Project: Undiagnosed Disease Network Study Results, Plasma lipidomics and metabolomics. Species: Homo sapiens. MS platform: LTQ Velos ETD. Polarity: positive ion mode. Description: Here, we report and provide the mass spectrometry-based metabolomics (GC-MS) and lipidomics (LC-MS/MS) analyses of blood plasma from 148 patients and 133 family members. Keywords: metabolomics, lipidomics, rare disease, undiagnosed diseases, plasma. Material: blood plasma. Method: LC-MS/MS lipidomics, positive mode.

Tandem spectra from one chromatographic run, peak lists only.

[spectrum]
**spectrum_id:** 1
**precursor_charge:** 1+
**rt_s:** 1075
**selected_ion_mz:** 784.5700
Mass | int
--- | ---
184.0654 | 999
185.0272 | 166
724.4812 | 50
725.4849 | 50

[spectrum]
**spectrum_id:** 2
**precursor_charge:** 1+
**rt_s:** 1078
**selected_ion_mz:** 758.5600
Mass | int
--- | ---
184.0036 | 999
185.0342 | 219
186.0649 | 68

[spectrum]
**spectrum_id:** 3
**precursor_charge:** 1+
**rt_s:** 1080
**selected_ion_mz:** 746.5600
Mass | int
--- | ---
184.0327 | 999
185.0562 | 237
186.0636 | 62
621.7082 | 63
622.5793 | 112

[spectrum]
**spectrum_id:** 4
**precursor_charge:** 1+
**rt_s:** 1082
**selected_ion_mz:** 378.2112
Mass | int
--- | ---
99.1084 | 521
111.0896 | 190
113.0481 | 254
115.1424 | 315
123.1445 | 189
157.0796 | 283
248.2336 | 290
318.1993 | 341
360.3321 | 999
361.3129 | 707

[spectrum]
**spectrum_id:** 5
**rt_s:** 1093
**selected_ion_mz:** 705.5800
Mass | int
--- | ---
184.0732 | 999
185.0768 | 258
186.0775 | 102

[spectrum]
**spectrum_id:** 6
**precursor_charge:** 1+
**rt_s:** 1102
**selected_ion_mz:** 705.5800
Mass | int
--- | ---
184.0730 | 999
185.0766 | 259
186.0773 | 105

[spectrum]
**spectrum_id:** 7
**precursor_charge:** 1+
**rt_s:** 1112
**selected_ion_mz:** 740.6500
Mass | int
--- | ---
184.0355 | 999
185.0428 | 258
186.0458 | 97
710.8176 | 173
722.6826 | 155

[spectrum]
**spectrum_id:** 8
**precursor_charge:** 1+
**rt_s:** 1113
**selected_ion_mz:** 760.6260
Mass | int
--- | ---
146.9817 | 105
184.0732 | 51
577.5621 | 999
578.5662 | 56
701.5548 | 479

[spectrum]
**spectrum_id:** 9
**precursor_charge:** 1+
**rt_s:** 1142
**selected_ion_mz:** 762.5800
Mass | int
--- | ---
184.0730 | 999
185.0767 | 418
186.0773 | 409
187.0808 | 90

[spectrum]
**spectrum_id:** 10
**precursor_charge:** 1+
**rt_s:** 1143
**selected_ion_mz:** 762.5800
Mass | int
--- | ---
184.0713 | 999
185.0486 | 493
186.0375 | 464
187.0502 | 123

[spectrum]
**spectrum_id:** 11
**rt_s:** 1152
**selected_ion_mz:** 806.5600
Mass | int
--- | ---
146.9816 | 499
601.5180 | 273
623.5002 | 999
747.4921 | 559
806.5662 | 343

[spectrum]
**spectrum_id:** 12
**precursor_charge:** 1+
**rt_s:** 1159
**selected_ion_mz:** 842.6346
Mass | int
--- | ---
125.0006 | 61
146.9818 | 329
184.0730 | 999
209.2640 | 56
283.6877 | 49
591.3367 | 50
637.5112 | 100
659.5013 | 622
783.4771 | 65
801.9305 | 55

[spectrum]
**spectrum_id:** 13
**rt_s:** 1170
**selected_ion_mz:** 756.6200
Mass | int
--- | ---
184.0580 | 999
185.0403 | 346
186.0328 | 223

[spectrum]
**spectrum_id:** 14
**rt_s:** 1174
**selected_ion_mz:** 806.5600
Mass | int
--- | ---
146.9817 | 438
601.5182 | 248
623.5004 | 999
747.4924 | 567
806.5665 | 320

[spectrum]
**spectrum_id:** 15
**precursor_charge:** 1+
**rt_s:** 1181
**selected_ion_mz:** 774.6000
Mass | int
--- | ---
184.0278 | 999
185.0262 | 225
186.1207 | 59
390.2563 | 93
520.3243 | 123
649.5349 | 45
650.5238 | 110
715.5831 | 75
742.6150 | 46

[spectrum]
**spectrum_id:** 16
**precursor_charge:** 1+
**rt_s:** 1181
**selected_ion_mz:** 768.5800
Mass | int
--- | ---
184.0851 | 999
185.0173 | 178
526.3530 | 42
527.3536 | 88

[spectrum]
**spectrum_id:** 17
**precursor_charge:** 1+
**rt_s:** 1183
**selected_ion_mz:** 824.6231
Mass | int
--- | ---
544.3499 | 92
641.6462 | 43
764.6370 | 110
765.6027 | 999
766.7749 | 134
792.7588 | 43

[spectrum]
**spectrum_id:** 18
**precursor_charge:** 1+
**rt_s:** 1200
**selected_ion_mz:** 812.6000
Mass | int
--- | ---
184.0642 | 999
185.0364 | 177
752.5945 | 117
753.5988 | 72

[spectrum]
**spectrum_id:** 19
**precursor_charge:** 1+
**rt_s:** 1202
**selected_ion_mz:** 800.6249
Mass | int
--- | ---
184.0462 | 928
185.0594 | 147
464.3942 | 159
520.4049 | 518
676.6699 | 97
741.5997 | 150
742.6711 | 999
768.7437 | 199
770.2639 | 87
771.3263 | 313

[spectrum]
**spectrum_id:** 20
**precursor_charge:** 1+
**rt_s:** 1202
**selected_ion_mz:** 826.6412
Mass | int
--- | ---
184.0805 | 204
462.4393 | 115
464.4568 | 421
767.4763 | 999
768.7285 | 484
790.7706 | 98
791.7764 | 125
794.6693 | 357
806.7108 | 114
808.7877 | 310

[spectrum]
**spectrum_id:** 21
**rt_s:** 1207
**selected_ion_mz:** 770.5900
Mass | int
--- | ---
184.0577 | 999
185.0455 | 203
186.0205 | 57

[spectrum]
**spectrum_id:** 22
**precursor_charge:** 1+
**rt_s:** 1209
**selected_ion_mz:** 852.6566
Mass | int
--- | ---
490.4001 | 169
711.7098 | 99
735.6573 | 271
792.5792 | 395
793.5557 | 999
794.6256 | 522
795.6151 | 107
815.7700 | 106
833.6180 | 151
834.5616 | 184

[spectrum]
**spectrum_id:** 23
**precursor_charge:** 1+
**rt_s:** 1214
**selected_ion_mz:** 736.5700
Mass | int
--- | ---
184.0731 | 999
185.0766 | 253
186.0774 | 101

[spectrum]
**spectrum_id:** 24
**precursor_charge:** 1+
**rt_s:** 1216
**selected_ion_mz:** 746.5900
Mass | int
--- | ---
184.0426 | 999
185.0484 | 255
186.0870 | 78
605.5500 | 82
623.5165 | 41
703.5494 | 534

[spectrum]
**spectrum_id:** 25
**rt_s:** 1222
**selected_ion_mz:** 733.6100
Mass | int
--- | ---
184.0730 | 999
185.0766 | 252
186.0772 | 106

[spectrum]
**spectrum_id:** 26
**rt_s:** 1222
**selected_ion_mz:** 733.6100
Mass | int
--- | ---
184.0406 | 999
185.0400 | 342
186.0603 | 87
609.6037 | 45
715.7186 | 189

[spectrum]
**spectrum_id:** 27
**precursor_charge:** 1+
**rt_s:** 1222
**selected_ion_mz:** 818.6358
Mass | int
--- | ---
184.0390 | 283
689.8058 | 80
758.5468 | 77
759.5256 | 563
760.6459 | 999

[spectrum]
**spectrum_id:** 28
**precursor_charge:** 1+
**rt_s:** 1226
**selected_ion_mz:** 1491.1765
Mass | int
--- | ---
731.6880 | 554
760.6855 | 725
774.7208 | 94
943.7285 | 999

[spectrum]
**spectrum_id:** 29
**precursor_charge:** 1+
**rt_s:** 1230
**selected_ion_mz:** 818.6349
Mass | int
--- | ---
184.0560 | 169
759.5303 | 113
760.6335 | 999

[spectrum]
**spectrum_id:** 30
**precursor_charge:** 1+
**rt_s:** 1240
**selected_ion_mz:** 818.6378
Mass | int
--- | ---
184.0745 | 889
504.4323 | 566
505.4046 | 312
506.4947 | 438
526.3845 | 250
666.2522 | 251
675.9212 | 752
676.8572 | 983
677.6860 | 392
759.6769 | 999

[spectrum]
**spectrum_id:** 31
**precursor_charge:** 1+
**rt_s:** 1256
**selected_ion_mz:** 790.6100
Mass | int
--- | ---
184.0731 | 999
185.0767 | 406
186.0774 | 434
187.0808 | 92

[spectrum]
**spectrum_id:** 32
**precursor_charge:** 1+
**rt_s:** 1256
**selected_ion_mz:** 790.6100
Mass | int
--- | ---
184.0321 | 999
185.0363 | 432
186.0415 | 418
187.0424 | 88

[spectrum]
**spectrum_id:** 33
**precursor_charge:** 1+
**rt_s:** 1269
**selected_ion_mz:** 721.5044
Mass | int
--- | ---
184.0838 | 999
185.0697 | 227
186.0896 | 111
591.2698 | 102
597.4464 | 258
663.6830 | 147
685.3376 | 111
697.5055 | 116
703.5204 | 126
704.4385 | 261

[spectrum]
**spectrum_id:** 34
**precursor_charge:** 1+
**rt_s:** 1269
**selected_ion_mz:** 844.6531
Mass | int
--- | ---
184.0254 | 259
550.4106 | 43
661.5698 | 51
784.5262 | 41
785.5933 | 999
786.6265 | 146

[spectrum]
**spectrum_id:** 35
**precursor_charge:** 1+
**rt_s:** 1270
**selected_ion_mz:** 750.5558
Mass | int
--- | ---
146.9817 | 195
184.0731 | 999
185.0767 | 215
186.0776 | 75
387.2886 | 66
604.5363 | 55
626.5211 | 84

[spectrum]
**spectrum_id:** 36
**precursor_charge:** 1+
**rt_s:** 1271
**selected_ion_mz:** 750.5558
Mass | int
--- | ---
184.0411 | 626
185.0676 | 143
364.2297 | 242
390.2347 | 147
625.5305 | 999
626.5248 | 867
663.4406 | 74
706.5009 | 83
707.5092 | 121
732.6669 | 85

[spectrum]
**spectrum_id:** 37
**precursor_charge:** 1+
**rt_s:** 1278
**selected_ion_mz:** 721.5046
Mass | int
--- | ---
184.0730 | 999
185.0767 | 247
186.0773 | 125

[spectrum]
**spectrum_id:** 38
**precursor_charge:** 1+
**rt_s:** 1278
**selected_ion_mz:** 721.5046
Mass | int
--- | ---
184.0457 | 999
185.0773 | 249
186.1047 | 138
479.5369 | 42
661.5851 | 46

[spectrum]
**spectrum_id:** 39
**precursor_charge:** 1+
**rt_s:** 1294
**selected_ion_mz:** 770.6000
Mass | int
--- | ---
184.0711 | 614
504.3729 | 42
709.6078 | 84
710.6252 | 999
711.5972 | 392

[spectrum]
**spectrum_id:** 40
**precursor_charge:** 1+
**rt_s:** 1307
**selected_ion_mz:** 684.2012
Mass | int
--- | ---
149.0447 | 322
221.0841 | 457
225.0426 | 325
266.2838 | 282
281.0505 | 189
285.0089 | 203
341.0173 | 999
355.0695 | 736
359.0277 | 882
429.0878 | 419

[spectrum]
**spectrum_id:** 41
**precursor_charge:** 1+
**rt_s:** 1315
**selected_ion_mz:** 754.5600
Mass | int
--- | ---
361.2972 | 146
362.3096 | 221
363.3033 | 145
392.3380 | 686
393.3388 | 999
394.3234 | 496
735.7928 | 110
736.6876 | 420

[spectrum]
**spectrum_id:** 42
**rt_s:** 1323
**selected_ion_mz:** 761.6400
Mass | int
--- | ---
184.0770 | 999
185.0684 | 279
186.1271 | 81
743.7549 | 198

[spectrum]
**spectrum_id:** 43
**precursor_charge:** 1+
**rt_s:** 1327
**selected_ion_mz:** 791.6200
Mass | int
--- | ---
124.9997 | 40
184.0731 | 999
185.0767 | 287
186.0774 | 167

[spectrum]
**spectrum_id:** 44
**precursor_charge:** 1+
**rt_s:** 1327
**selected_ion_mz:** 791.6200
Mass | int
--- | ---
184.0646 | 999
185.0579 | 287
186.0414 | 129

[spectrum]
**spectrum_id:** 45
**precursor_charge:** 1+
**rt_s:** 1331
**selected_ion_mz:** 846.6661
Mass | int
--- | ---
146.9821 | 188
159.9963 | 54
184.0729 | 999
295.2632 | 57
578.9132 | 50
641.5867 | 126
657.0582 | 64
663.5655 | 172
781.8478 | 53
787.5548 | 231

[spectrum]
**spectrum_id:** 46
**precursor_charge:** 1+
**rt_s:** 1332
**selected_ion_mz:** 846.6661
Mass | int
--- | ---
184.0542 | 67
663.7619 | 43
787.6649 | 845
788.7292 | 999
816.6240 | 141
828.7399 | 43

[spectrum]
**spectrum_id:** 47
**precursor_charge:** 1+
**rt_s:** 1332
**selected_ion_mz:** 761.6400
Mass | int
--- | ---
184.0616 | 999
185.0689 | 258
186.0365 | 99
743.7092 | 190
761.6464 | 421

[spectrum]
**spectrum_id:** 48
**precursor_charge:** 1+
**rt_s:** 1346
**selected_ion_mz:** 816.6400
Mass | int
--- | ---
184.0959 | 999
185.0630 | 252
186.0739 | 83
773.5089 | 164

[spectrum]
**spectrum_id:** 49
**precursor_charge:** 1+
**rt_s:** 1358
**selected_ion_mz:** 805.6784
Mass | int
--- | ---
184.0723 | 999
787.7583 | 82
805.6839 | 934

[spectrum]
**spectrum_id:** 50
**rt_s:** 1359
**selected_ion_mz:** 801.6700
Mass | int
--- | ---
184.0433 | 999
185.0617 | 199
186.0526 | 43
782.7328 | 125
783.8307 | 139

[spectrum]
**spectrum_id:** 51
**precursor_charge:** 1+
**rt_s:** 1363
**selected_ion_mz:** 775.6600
Mass | int
--- | ---
184.0424 | 999
185.0404 | 194
186.0454 | 45
756.7527 | 148
757.7529 | 81

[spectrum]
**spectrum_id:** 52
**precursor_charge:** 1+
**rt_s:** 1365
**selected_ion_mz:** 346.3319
Mass | int
--- | ---
83.1080 | 53
97.1090 | 67
109.1257 | 60
111.0999 | 72
121.1508 | 194
135.1312 | 150
149.1468 | 104
253.3163 | 66
254.3109 | 544
272.3028 | 999

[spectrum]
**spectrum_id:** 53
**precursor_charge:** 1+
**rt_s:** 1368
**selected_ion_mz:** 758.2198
Mass | int
--- | ---
149.0447 | 344
184.0731 | 999
221.0841 | 253
225.0427 | 157
281.0505 | 509
299.0612 | 409
341.0173 | 374
355.0694 | 266
359.0277 | 301
415.0360 | 327

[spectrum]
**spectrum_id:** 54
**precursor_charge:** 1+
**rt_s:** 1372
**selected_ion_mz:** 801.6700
Mass | int
--- | ---
184.0686 | 999
185.0202 | 157
782.6547 | 162
783.6661 | 78

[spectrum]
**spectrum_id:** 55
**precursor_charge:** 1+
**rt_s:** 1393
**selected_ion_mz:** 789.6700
Mass | int
--- | ---
184.1057 | 999
185.0221 | 168
770.8049 | 161
771.8168 | 74

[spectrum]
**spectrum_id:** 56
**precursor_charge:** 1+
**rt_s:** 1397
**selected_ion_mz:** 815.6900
Mass | int
--- | ---
184.0736 | 999
185.0595 | 260
186.0860 | 90
797.8134 | 281

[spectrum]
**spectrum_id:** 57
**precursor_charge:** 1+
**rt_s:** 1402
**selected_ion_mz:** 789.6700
Mass | int
--- | ---
184.0493 | 999
185.0638 | 217
186.0589 | 50
770.7758 | 105
771.7927 | 137

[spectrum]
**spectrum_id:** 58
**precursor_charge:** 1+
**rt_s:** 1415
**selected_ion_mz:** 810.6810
Mass | int
--- | ---
146.9817 | 273
184.0731 | 750
626.5830 | 957
627.5875 | 999
750.5760 | 292
751.5795 | 374

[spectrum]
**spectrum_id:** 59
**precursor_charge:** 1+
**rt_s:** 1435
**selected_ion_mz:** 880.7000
Mass | int
--- | ---
184.0676 | 999
185.0284 | 177

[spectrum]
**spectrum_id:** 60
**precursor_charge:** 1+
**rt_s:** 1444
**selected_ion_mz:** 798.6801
Mass | int
--- | ---
184.0732 | 999
185.0763 | 77
264.2681 | 151
